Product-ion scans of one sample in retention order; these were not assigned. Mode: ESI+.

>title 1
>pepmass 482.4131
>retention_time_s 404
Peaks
133.087;0.19
177.113;0.20
183.212;0.05
221.137;0.06
239.151;0.07
271.264;0.05
272.263;0.05
283.175;0.75
284.180;0.08
315.290;0.05
465.378;1.00
466.381;0.26
467.381;0.05
482.406;0.35
END

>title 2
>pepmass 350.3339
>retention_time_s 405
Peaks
131.073;0.07
133.086;0.25
134.092;0.07
135.121;0.07
137.132;0.06
151.097;1.00
152.090;0.07
183.209;0.08
251.200;0.06
297.142;0.07
326.146;0.07
333.303;0.18
334.300;0.12
348.295;0.07
END

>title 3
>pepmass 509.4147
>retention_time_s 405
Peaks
117.090;0.13
133.086;1.00
135.118;0.10
177.113;0.44
179.126;0.11
221.138;0.18
255.234;0.46
265.164;0.19
272.262;0.14
315.293;0.14
327.200;0.72
328.205;0.22
495.384;0.14
509.407;0.60
END

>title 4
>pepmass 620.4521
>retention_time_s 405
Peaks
127.076;0.29
206.138;0.33
283.260;0.29
307.094;0.24
321.242;1.00
322.237;0.36
323.274;0.30
325.195;0.34
333.152;0.25
337.099;0.33
423.346;0.26
451.915;0.26
615.925;0.29
617.414;0.30
END

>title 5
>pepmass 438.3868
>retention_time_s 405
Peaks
133.087;0.22
151.098;0.06
177.111;0.12
195.122;0.06
221.138;0.05
239.149;1.00
240.151;0.11
241.156;0.04
271.261;0.05
315.289;0.04
355.281;0.04
421.352;0.93
422.356;0.22
423.361;0.04
END

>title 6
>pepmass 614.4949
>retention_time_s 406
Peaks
133.087;0.17
177.112;0.14
184.216;0.07
221.140;0.09
271.260;0.14
309.187;0.08
315.294;0.09
337.102;0.09
415.256;0.35
416.256;0.10
597.456;1.00
598.459;0.27
599.470;0.14
612.313;0.07
END

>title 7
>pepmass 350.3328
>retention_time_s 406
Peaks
99.116;0.06
113.132;0.17
127.144;0.08
133.087;0.12
151.096;1.00
152.102;0.11
183.215;0.12
202.175;0.07
203.092;0.05
217.154;0.05
251.197;0.05
269.825;0.06
333.303;0.24
341.205;0.06
END

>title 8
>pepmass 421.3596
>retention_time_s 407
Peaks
111.115;0.08
133.085;0.59
151.096;0.33
157.011;0.10
177.112;0.33
239.149;1.00
240.153;0.38
257.261;0.08
325.302;0.08
329.163;0.10
339.170;0.08
377.332;0.09
378.322;0.11
419.279;0.09
END

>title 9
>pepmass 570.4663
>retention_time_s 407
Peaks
133.085;0.14
177.111;0.16
183.212;0.08
221.139;0.08
265.165;0.07
271.263;0.09
315.287;0.08
317.298;0.07
371.226;0.35
372.231;0.08
553.429;1.00
554.431;0.31
555.445;0.09
567.281;0.07
END

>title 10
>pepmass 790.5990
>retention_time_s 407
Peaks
133.087;0.03
177.112;0.05
221.138;0.02
227.241;0.02
265.164;0.03
283.263;0.03
415.253;0.03
457.218;0.03
591.365;0.04
685.512;0.03
773.557;0.13
774.554;0.07
775.567;0.04
790.588;1.00
END

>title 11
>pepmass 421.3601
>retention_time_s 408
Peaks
111.008;0.13
113.133;0.09
133.086;0.67
151.098;0.14
157.010;0.08
177.112;0.55
183.212;0.15
217.037;0.12
239.148;1.00
240.153;0.15
259.156;0.10
273.100;0.23
361.216;0.09
421.354;0.41
END

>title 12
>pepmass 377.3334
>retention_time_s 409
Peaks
107.071;0.07
113.136;0.04
133.086;0.36
134.087;0.07
141.165;0.06
151.095;0.08
177.114;0.14
183.211;0.09
195.123;1.00
196.126;0.04
197.127;0.05
215.067;0.04
375.250;0.05
375.300;0.07
END

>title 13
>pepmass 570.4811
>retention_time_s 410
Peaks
133.086;0.18
177.113;0.26
183.212;0.10
221.138;0.13
267.177;0.05
283.170;0.05
309.190;0.04
315.289;0.06
327.203;0.06
371.228;0.60
372.230;0.09
553.430;1.00
554.434;0.35
555.438;0.04
END

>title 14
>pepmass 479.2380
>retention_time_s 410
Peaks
125.988;0.07
133.086;0.18
135.107;0.08
177.111;0.15
183.210;0.07
239.155;0.10
283.175;1.00
378.333;0.07
399.307;0.44
400.309;0.11
417.317;0.07
429.306;0.07
465.378;0.94
466.385;0.18
END

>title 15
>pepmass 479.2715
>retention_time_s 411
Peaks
133.087;0.30
177.113;0.17
178.118;0.06
183.213;0.07
195.124;0.10
283.176;1.00
284.182;0.17
315.296;0.06
397.143;0.06
399.309;0.28
400.307;0.11
465.378;0.96
466.373;0.11
477.269;0.06
END

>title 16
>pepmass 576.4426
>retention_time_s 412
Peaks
135.117;0.17
272.155;0.20
283.256;0.36
333.192;0.18
338.833;0.19
356.188;0.19
395.363;0.35
395.409;0.32
413.378;1.00
414.378;0.25
425.148;0.18
425.378;0.17
427.315;0.22
556.447;0.19
END

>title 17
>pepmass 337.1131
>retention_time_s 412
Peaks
105.070;0.60
125.061;0.54
137.062;0.77
153.049;0.54
197.122;0.66
199.036;0.57
203.180;0.63
229.071;0.74
275.198;0.57
295.134;0.54
297.168;0.54
313.179;0.66
315.181;0.69
319.306;1.00
END

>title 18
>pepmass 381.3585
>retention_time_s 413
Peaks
121.100;0.43
125.132;0.55
133.101;1.00
143.085;0.41
145.101;1.00
147.118;0.73
159.117;0.71
160.118;0.49
161.132;0.50
173.131;0.41
213.170;0.57
243.204;0.37
261.259;0.77
273.259;0.55
END

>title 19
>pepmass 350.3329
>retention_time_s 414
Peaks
95.089;0.04
119.086;0.06
127.148;0.05
133.085;0.14
142.940;0.03
151.097;1.00
152.098;0.07
153.103;0.04
181.130;0.03
183.210;0.13
195.142;0.04
262.089;0.03
267.167;0.04
333.302;0.27
END

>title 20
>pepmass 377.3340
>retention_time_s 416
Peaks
107.072;0.10
113.136;0.05
127.151;0.05
133.086;0.42
134.089;0.10
177.112;0.11
184.221;0.06
195.123;1.00
196.129;0.10
226.038;0.05
227.199;0.12
245.097;0.06
255.841;0.06
302.146;0.06
END

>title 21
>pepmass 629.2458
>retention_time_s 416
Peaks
102.067;0.74
141.111;0.77
169.114;0.68
180.148;0.71
222.137;0.77
237.083;0.77
257.229;0.74
261.110;0.90
310.206;0.74
319.221;0.71
337.103;1.00
410.341;0.87
478.320;0.84
569.317;0.77
END

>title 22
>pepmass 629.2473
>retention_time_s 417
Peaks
105.073;0.57
146.112;0.55
159.139;0.52
163.079;0.86
232.120;0.55
267.151;0.55
295.192;0.52
316.177;0.52
338.115;1.00
351.234;0.73
446.368;0.73
468.725;0.55
513.770;0.57
586.397;0.82
END

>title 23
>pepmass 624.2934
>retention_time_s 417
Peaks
105.034;0.48
141.116;0.10
163.076;1.00
164.077;0.38
221.116;0.26
244.773;0.13
255.232;0.19
289.173;0.11
376.931;0.11
465.391;0.11
488.729;0.11
591.416;0.14
620.706;0.11
621.453;0.12
END

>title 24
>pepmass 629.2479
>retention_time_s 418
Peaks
95.056;0.49
105.033;0.70
124.078;0.49
141.114;0.60
155.037;0.51
163.075;0.92
164.078;1.00
191.089;0.47
208.084;0.47
219.116;0.51
244.139;0.47
261.109;0.51
414.374;0.51
431.388;0.76
END

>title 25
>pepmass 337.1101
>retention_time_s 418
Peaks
119.085;0.30
151.109;0.42
156.101;0.34
167.001;0.33
179.138;0.31
195.176;0.33
221.225;0.38
250.143;0.30
294.240;0.36
305.285;0.31
335.229;0.36
335.253;1.00
END

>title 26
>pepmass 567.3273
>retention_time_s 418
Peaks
161.129;0.06
179.082;0.06
193.192;0.06
205.012;0.06
315.294;0.09
353.222;0.08
371.224;0.12
484.418;0.08
487.360;1.00
488.363;0.35
489.366;0.13
553.430;0.45
554.436;0.13
565.367;0.27
END

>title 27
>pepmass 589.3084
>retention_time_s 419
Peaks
239.091;0.35
282.124;0.42
283.263;0.49
337.106;0.68
380.300;0.62
469.349;1.00
510.442;0.44
528.347;0.57
546.356;0.66
551.373;0.40
552.365;0.42
569.374;0.47
587.364;0.51
587.380;0.38
END

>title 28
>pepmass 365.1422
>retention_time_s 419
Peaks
103.040;0.51
103.076;0.49
201.144;0.55
237.187;0.63
243.094;0.67
251.048;1.00
269.143;0.59
285.137;0.57
303.144;0.49
321.152;0.96
339.171;0.69
344.179;0.71
348.285;0.49
363.293;0.55
END

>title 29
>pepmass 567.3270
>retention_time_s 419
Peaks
177.112;0.20
183.218;0.08
211.204;0.10
221.137;0.11
309.187;0.08
371.227;0.27
372.221;0.12
447.244;0.08
482.307;0.09
487.361;1.00
488.360;0.33
489.368;0.12
553.428;0.45
565.371;0.33
END

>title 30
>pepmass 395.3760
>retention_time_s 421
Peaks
133.087;0.23
137.131;0.15
145.103;0.23
147.116;0.11
157.102;0.12
159.116;0.26
195.123;0.82
196.126;0.22
199.153;0.14
213.164;0.13
241.190;0.13
275.273;0.11
377.326;1.00
378.330;0.19
END

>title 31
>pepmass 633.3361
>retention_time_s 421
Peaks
188.108;0.62
203.087;0.47
265.102;0.51
285.277;0.51
329.302;0.55
397.281;0.46
513.377;0.95
615.434;0.45
622.940;0.71
623.429;0.79
623.933;0.42
630.239;0.75
631.238;0.68
631.431;1.00
END

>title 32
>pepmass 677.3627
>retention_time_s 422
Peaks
98.976;0.17
134.085;0.08
199.120;0.09
227.167;0.07
337.106;0.38
365.137;0.28
366.138;0.09
451.336;0.07
557.404;0.25
558.402;0.10
577.418;0.16
669.949;0.07
675.471;0.12
677.356;1.00
END

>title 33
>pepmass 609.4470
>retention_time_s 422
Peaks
133.085;0.17
144.075;0.10
155.176;0.11
163.076;0.25
221.116;0.11
261.256;0.10
377.217;0.10
395.368;1.00
396.370;0.52
531.388;0.29
532.387;0.12
600.924;0.18
601.428;0.21
601.925;0.12
END

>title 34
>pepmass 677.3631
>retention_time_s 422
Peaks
227.128;0.40
239.088;0.38
265.156;0.37
331.861;0.38
337.107;0.81
365.136;0.73
396.236;0.31
451.345;0.31
557.396;1.00
558.402;0.72
597.453;0.33
666.896;0.33
674.434;0.36
675.400;0.40
END

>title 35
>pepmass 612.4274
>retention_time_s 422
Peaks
124.079;0.15
133.084;0.16
165.164;0.10
395.365;0.80
396.372;0.36
397.370;0.12
412.367;0.11
503.306;0.13
531.384;0.24
601.924;0.14
603.409;0.16
609.434;1.00
609.941;0.80
610.440;0.40
END

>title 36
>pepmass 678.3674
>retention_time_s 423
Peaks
146.095;0.20
209.132;0.23
229.091;0.23
309.132;0.35
322.187;0.20
337.106;0.59
365.134;1.00
389.097;0.21
557.399;1.00
558.403;0.90
670.423;0.21
675.463;0.34
675.932;0.22
676.460;0.29
END

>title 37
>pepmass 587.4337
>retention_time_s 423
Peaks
111.075;0.21
133.087;0.86
177.112;0.19
225.187;0.20
240.160;0.21
256.258;0.19
285.274;0.28
481.871;0.21
490.282;0.21
578.913;1.00
579.410;0.81
579.914;0.57
581.387;0.24
581.887;0.33
END

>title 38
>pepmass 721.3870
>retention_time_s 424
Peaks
141.111;0.12
144.079;0.10
190.120;0.10
265.153;0.09
283.136;0.09
335.231;0.09
345.065;0.09
357.228;0.11
455.252;0.09
601.430;0.41
602.428;0.21
620.441;0.20
702.787;0.09
721.378;1.00
END

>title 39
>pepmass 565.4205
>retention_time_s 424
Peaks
133.086;0.75
219.151;0.25
234.077;0.26
423.256;0.25
459.293;0.27
461.274;0.27
556.897;1.00
557.396;0.84
557.899;0.39
558.388;0.35
559.319;0.28
559.375;0.33
559.870;0.35
562.383;0.30
END

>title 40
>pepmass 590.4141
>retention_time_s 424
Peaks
329.309;0.10
337.108;0.21
377.215;0.12
411.365;0.18
427.303;0.17
535.398;0.10
578.909;0.17
579.414;0.25
579.922;0.13
581.378;0.11
582.387;0.13
587.423;1.00
587.926;0.62
588.429;0.31
END

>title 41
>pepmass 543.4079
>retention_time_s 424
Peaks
133.086;0.30
221.139;0.16
230.158;0.18
409.890;0.14
436.778;0.18
442.506;0.15
507.510;0.21
534.883;1.00
535.384;0.61
535.887;0.15
537.360;0.33
537.869;0.16
540.349;0.18
540.455;0.18
END

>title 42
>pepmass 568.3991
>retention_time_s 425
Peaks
134.094;0.09
257.239;0.10
281.193;0.09
377.218;0.11
497.276;0.09
556.901;0.27
557.404;0.39
557.891;0.13
559.368;0.13
559.871;0.16
560.384;0.10
565.409;0.63
565.914;1.00
566.408;0.41
END

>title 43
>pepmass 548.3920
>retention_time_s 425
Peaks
133.085;0.17
177.116;0.10
254.136;0.13
333.194;0.14
377.212;0.14
421.238;0.11
537.366;0.43
537.862;0.16
538.366;0.12
545.350;0.15
545.678;0.10
545.876;0.93
546.377;1.00
546.881;0.40
END

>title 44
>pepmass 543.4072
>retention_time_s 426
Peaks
117.094;0.11
133.087;0.18
177.112;0.16
243.152;0.07
285.276;0.09
295.691;0.08
329.306;0.11
525.385;0.13
534.884;1.00
535.385;0.77
535.890;0.23
536.394;0.07
537.359;0.36
537.866;0.28
END

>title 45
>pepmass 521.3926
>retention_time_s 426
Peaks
133.087;0.35
177.111;0.12
221.136;0.12
277.094;0.13
285.272;0.16
333.187;0.19
414.760;0.13
512.871;1.00
513.374;0.59
513.877;0.28
514.368;0.14
515.351;0.62
515.849;0.31
519.377;0.11
END

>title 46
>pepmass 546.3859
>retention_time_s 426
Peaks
133.088;0.12
177.115;0.10
221.142;0.11
308.227;0.12
534.881;0.40
535.021;0.11
535.387;0.29
535.886;0.36
537.359;0.15
537.862;0.22
538.366;0.15
543.398;0.52
543.900;1.00
544.398;0.36
END

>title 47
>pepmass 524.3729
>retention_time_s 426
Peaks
133.086;0.16
177.114;0.18
406.247;0.13
417.240;0.17
512.873;0.37
513.372;0.52
513.877;0.25
515.351;0.54
515.854;0.30
516.344;0.13
521.385;0.83
521.886;1.00
522.385;0.78
524.366;0.60
END

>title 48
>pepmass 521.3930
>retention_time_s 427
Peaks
133.086;0.25
177.116;0.16
187.098;0.08
276.155;0.08
490.860;0.10
504.362;0.08
512.870;1.00
513.013;0.08
513.371;0.47
513.877;0.18
514.381;0.15
515.350;0.35
515.847;0.16
519.019;0.09
END

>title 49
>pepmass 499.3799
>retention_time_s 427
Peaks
124.083;0.11
133.088;0.17
350.213;0.07
392.751;0.22
395.731;0.08
482.839;0.08
490.857;1.00
491.360;0.60
491.860;0.09
493.336;0.44
493.836;0.21
494.335;0.08
496.427;0.08
497.360;0.08
END

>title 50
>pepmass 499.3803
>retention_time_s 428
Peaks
102.067;0.10
133.088;0.18
333.188;0.07
392.749;0.16
395.731;0.07
396.220;0.08
482.336;0.08
482.854;0.08
490.858;1.00
491.359;0.84
491.857;0.20
492.363;0.10
493.334;0.36
493.834;0.18
END

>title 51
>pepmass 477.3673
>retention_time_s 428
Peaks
102.068;0.06
133.085;0.14
177.110;0.06
285.280;0.06
362.223;0.07
370.736;0.09
373.208;0.09
441.319;0.06
460.329;0.06
468.846;1.00
469.347;0.37
469.848;0.16
471.322;0.50
471.826;0.26
END

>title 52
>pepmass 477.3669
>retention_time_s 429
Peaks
133.086;0.11
221.140;0.05
329.303;0.05
349.772;0.06
362.225;0.08
370.736;0.07
373.215;0.10
460.329;0.12
468.845;1.00
469.349;0.44
469.847;0.23
471.323;0.45
471.823;0.22
472.328;0.06
END

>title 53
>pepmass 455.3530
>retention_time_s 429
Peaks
133.087;0.13
221.142;0.08
285.276;0.08
289.166;0.08
340.209;0.13
349.775;0.10
351.200;0.08
377.216;0.09
438.317;0.10
446.831;1.00
447.332;0.86
447.833;0.23
449.309;0.71
449.810;0.20
END

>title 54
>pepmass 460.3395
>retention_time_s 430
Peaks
133.086;0.23
177.112;0.11
243.151;0.13
254.135;0.13
351.198;0.28
351.702;0.23
362.228;0.15
449.309;0.85
449.811;0.92
450.317;0.26
456.852;0.13
457.823;1.00
458.325;0.69
458.823;0.23
END

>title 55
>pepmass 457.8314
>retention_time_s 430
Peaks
133.087;0.20
210.115;0.09
254.145;0.11
340.208;0.15
340.713;0.10
348.723;0.14
446.833;0.68
447.335;0.45
447.837;0.12
449.310;1.00
449.812;0.34
450.310;0.13
455.346;0.48
455.844;0.20
END

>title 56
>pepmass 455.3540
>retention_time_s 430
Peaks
133.088;0.09
177.111;0.10
285.278;0.13
348.726;0.22
351.196;0.12
351.708;0.13
446.831;1.00
447.330;0.32
447.841;0.12
448.329;0.08
449.308;0.74
449.811;0.32
450.305;0.09
450.817;0.09
END

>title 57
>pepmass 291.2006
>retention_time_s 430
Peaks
103.056;0.05
115.056;0.07
118.043;0.05
121.968;0.05
133.066;0.21
137.062;0.05
161.060;1.00
162.064;0.19
167.073;0.05
178.063;0.09
179.069;0.58
180.074;0.09
229.995;0.05
END

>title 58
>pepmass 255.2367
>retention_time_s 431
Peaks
121.101;0.37
125.095;0.23
135.117;0.34
137.133;0.25
139.112;0.46
149.133;0.53
153.128;0.24
163.149;0.33
167.143;0.32
181.159;0.23
219.211;1.00
220.213;0.28
237.220;0.47
255.234;0.23
END

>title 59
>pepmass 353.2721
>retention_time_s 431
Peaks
132.110;0.64
142.982;0.76
172.023;0.64
199.026;0.67
256.943;0.79
263.178;0.94
266.099;0.67
268.980;0.73
279.226;0.67
285.015;0.85
313.171;0.97
322.140;0.76
331.305;1.00
351.255;0.67
END

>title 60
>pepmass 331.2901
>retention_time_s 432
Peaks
96.090;0.14
109.101;0.25
111.121;0.09
137.133;0.21
149.061;0.65
150.063;0.22
211.861;0.10
239.239;0.40
240.240;0.13
257.249;0.13
258.253;0.14
311.185;0.09
313.271;1.00
314.275;0.17
END

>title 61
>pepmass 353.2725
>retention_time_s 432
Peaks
99.061;0.40
109.106;0.45
128.987;0.45
132.992;0.41
151.990;0.45
200.027;0.40
217.040;1.00
218.041;0.52
223.202;0.41
270.188;0.40
297.300;0.38
313.177;0.45
331.299;0.47
350.761;0.47
END

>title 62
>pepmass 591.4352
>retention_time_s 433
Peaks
107.052;0.05
109.102;0.03
157.103;0.02
171.114;0.02
183.122;0.03
187.147;0.02
304.261;0.09
399.236;0.07
411.361;1.00
412.364;0.36
413.369;0.06
427.296;0.02
429.373;0.13
430.375;0.02
END

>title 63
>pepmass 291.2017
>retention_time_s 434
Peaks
103.055;0.13
104.059;0.04
106.071;0.03
118.042;0.12
119.045;0.04
131.070;0.03
133.065;0.18
161.060;1.00
162.067;0.05
179.010;0.03
179.070;0.41
180.077;0.08
181.073;0.06
227.104;0.04
END

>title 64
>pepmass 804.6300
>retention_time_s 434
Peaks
133.085;1.00
201.125;0.56
243.161;0.69
245.159;0.56
261.064;0.62
293.168;0.59
311.293;0.64
325.105;0.62
325.805;0.59
351.278;0.59
443.188;0.56
525.353;0.90
586.701;0.79
748.345;0.67
END

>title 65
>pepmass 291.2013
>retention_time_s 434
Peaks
90.051;0.04
118.043;0.04
125.099;0.04
133.066;0.10
161.060;1.00
162.062;0.14
163.070;0.04
178.060;0.04
179.070;0.49
180.070;0.09
223.151;0.05
229.992;0.04
281.106;0.05
289.140;0.04
END

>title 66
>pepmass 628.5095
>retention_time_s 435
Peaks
117.092;0.10
133.085;0.16
141.161;0.11
177.112;0.20
221.139;0.24
283.263;0.13
285.280;0.27
309.189;0.13
329.307;0.15
353.215;0.14
395.365;0.13
415.252;0.13
611.475;1.00
612.479;0.34
END

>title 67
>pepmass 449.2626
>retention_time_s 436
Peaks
111.044;0.10
125.097;0.07
133.081;0.08
151.100;0.08
175.063;0.08
179.095;0.08
194.158;0.08
239.152;0.15
267.037;0.09
313.274;0.10
338.182;0.07
369.297;1.00
370.301;0.19
447.302;0.10
END

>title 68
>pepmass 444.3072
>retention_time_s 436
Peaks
105.075;0.11
131.091;0.09
149.056;0.09
151.098;0.23
152.104;0.11
160.126;0.10
161.097;0.09
257.208;0.12
267.167;0.09
285.285;0.09
347.316;1.00
348.317;0.37
428.314;0.10
442.308;0.14
END

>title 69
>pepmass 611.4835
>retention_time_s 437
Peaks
133.086;1.00
134.089;0.18
177.112;0.82
178.119;0.17
221.143;0.38
241.253;0.22
265.166;0.20
285.279;0.37
329.307;0.55
330.312;0.24
371.230;0.19
415.255;0.58
595.442;0.18
609.363;0.23
END

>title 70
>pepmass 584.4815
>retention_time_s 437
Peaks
133.089;0.20
177.112;0.13
241.254;0.09
283.265;0.17
286.282;0.08
309.188;0.12
329.308;0.09
371.228;0.29
372.233;0.10
479.386;0.09
567.450;0.90
568.447;0.25
569.452;0.08
584.476;1.00
END

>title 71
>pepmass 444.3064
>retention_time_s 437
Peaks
119.090;0.05
133.087;0.09
151.098;0.23
152.102;0.05
205.055;0.05
261.131;0.05
285.291;0.06
313.268;0.06
343.287;0.05
347.315;1.00
348.321;0.22
409.427;0.06
427.385;0.06
441.309;0.10
END

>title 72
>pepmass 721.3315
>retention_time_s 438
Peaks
105.034;0.65
133.091;0.29
177.093;1.00
178.092;0.47
307.854;0.28
358.710;0.30
365.135;0.31
378.198;0.36
379.207;0.47
391.029;0.31
396.897;0.28
717.431;0.35
718.359;0.50
719.445;0.34
END

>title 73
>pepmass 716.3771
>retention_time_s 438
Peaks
105.035;0.41
111.044;0.11
177.091;1.00
178.095;0.17
219.125;0.07
254.146;0.09
351.256;0.07
377.196;0.65
378.197;0.32
505.239;0.08
506.248;0.07
577.300;0.22
578.303;0.08
700.341;0.06
END

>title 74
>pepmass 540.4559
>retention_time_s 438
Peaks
133.085;0.14
177.111;0.14
221.137;0.10
241.253;0.08
265.168;0.08
285.282;0.11
327.201;0.25
328.204;0.08
329.310;0.09
435.372;0.13
479.386;0.08
523.420;1.00
524.425;0.32
525.425;0.07
END

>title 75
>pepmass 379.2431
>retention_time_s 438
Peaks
105.034;0.12
176.065;0.03
177.070;0.11
178.078;0.04
179.086;0.04
203.074;0.20
204.082;0.30
205.081;0.05
232.076;0.39
233.079;0.05
250.087;1.00
251.090;0.23
335.176;0.03
353.186;0.03
END

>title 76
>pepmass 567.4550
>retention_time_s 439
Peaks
133.086;0.67
177.113;0.32
178.117;0.20
197.227;0.31
221.136;0.29
222.143;0.19
265.163;0.21
283.263;0.52
285.283;0.28
327.200;0.16
329.306;0.33
371.226;0.49
565.362;0.17
567.447;1.00
END

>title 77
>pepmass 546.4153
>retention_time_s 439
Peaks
133.086;0.85
134.090;1.00
159.134;0.45
211.095;0.47
243.158;0.57
268.172;0.45
269.143;0.45
283.164;0.47
283.272;0.94
284.261;0.45
357.228;0.47
526.436;0.68
543.400;0.47
543.461;0.53
END

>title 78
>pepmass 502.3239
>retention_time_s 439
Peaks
101.061;0.14
111.044;0.12
112.086;0.25
141.114;1.00
169.076;0.12
204.091;0.13
263.236;0.12
293.255;0.11
317.210;0.12
337.213;0.13
463.326;0.13
496.381;0.13
499.335;0.19
499.372;0.13
END

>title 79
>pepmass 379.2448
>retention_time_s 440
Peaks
131.002;0.05
172.038;0.04
177.086;0.05
203.072;0.08
204.080;0.14
232.075;0.26
250.087;1.00
251.089;0.17
252.088;0.05
262.225;0.05
268.097;0.04
337.159;0.05
376.311;0.08
377.329;0.06
END

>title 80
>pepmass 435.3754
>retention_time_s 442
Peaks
111.118;0.17
117.091;0.14
125.134;0.14
127.149;0.22
133.087;0.68
134.091;0.20
151.097;0.20
177.112;0.49
195.125;0.17
221.141;0.17
239.147;1.00
241.245;0.14
285.279;0.32
391.339;0.22
END

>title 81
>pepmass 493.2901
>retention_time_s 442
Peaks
177.113;0.08
183.098;0.07
188.106;0.07
283.173;0.12
285.279;0.08
391.281;0.07
391.345;0.09
392.348;0.10
413.324;1.00
414.327;0.38
415.330;0.09
455.336;0.12
479.389;0.57
480.390;0.09
END

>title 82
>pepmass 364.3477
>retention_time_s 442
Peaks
102.055;0.06
111.120;0.07
132.994;0.07
133.084;0.26
151.096;1.00
152.099;0.12
153.100;0.07
165.080;0.07
197.228;0.16
233.084;0.07
285.279;0.10
347.315;0.74
348.316;0.16
349.324;0.08
END

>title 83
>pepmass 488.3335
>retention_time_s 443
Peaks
98.068;0.08
144.956;0.12
147.985;0.08
177.129;0.08
189.160;0.07
205.098;0.08
261.208;0.11
371.206;0.08
391.342;1.00
392.344;0.24
393.350;0.08
451.349;0.10
467.323;0.08
486.333;0.08
END

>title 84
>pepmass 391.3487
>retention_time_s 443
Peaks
97.110;0.10
133.086;0.87
134.086;0.10
140.149;0.11
151.097;0.19
177.113;0.43
179.122;0.11
195.125;1.00
197.230;0.24
295.259;0.33
296.265;0.16
347.316;0.13
351.868;0.10
391.343;0.59
END

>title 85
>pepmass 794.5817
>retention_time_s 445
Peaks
116.118;0.44
140.079;0.42
196.148;0.48
198.106;0.50
233.090;0.42
283.261;1.00
315.997;0.42
367.187;0.42
629.768;0.44
700.438;0.48
711.373;0.71
781.505;0.67
790.623;0.92
791.535;0.52
END

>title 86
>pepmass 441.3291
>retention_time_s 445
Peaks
101.059;0.33
106.067;0.40
109.102;0.42
111.045;0.60
111.061;0.40
125.097;0.45
129.056;0.68
185.080;0.57
239.236;1.00
279.070;0.38
287.179;0.37
314.274;0.33
422.338;0.42
438.304;0.35
END

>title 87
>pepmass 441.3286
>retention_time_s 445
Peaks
109.067;0.58
109.100;0.58
147.082;0.61
185.081;0.86
208.176;0.64
226.110;0.67
229.197;0.67
268.094;0.61
313.279;0.61
316.177;0.64
327.259;0.61
330.230;0.72
439.291;1.00
439.321;0.92
END

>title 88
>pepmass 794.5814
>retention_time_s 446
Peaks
119.087;0.26
219.119;0.24
251.065;0.39
283.261;1.00
307.251;0.27
327.832;0.30
344.216;0.29
389.258;0.36
410.333;0.26
464.315;0.30
744.493;0.28
782.550;0.33
790.608;0.59
791.621;0.46
END

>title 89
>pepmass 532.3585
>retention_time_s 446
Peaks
105.070;0.08
111.040;0.09
119.086;0.18
133.066;0.15
133.086;0.14
177.110;0.19
239.148;0.12
309.274;0.14
375.200;0.08
435.366;1.00
436.371;0.18
452.393;0.54
453.406;0.15
532.354;0.10
END

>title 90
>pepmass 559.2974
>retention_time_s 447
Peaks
133.099;0.54
142.938;1.00
157.096;0.57
181.163;0.57
195.078;0.68
196.071;0.54
239.080;0.68
271.271;0.62
374.257;0.70
397.353;0.59
422.974;0.68
516.310;0.57
521.377;0.57
557.289;0.57
END

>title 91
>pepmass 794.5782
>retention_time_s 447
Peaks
159.116;0.12
173.156;0.20
179.111;0.12
191.117;0.14
193.159;0.13
195.084;0.12
236.046;0.13
257.150;0.14
283.264;0.15
309.122;0.12
395.358;0.12
481.277;0.15
792.619;0.14
794.567;1.00
END

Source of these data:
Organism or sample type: Homo sapiens
Mass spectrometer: maXis
Preparation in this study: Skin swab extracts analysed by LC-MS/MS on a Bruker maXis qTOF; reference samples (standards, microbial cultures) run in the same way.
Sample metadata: material: skin swab
Dataset: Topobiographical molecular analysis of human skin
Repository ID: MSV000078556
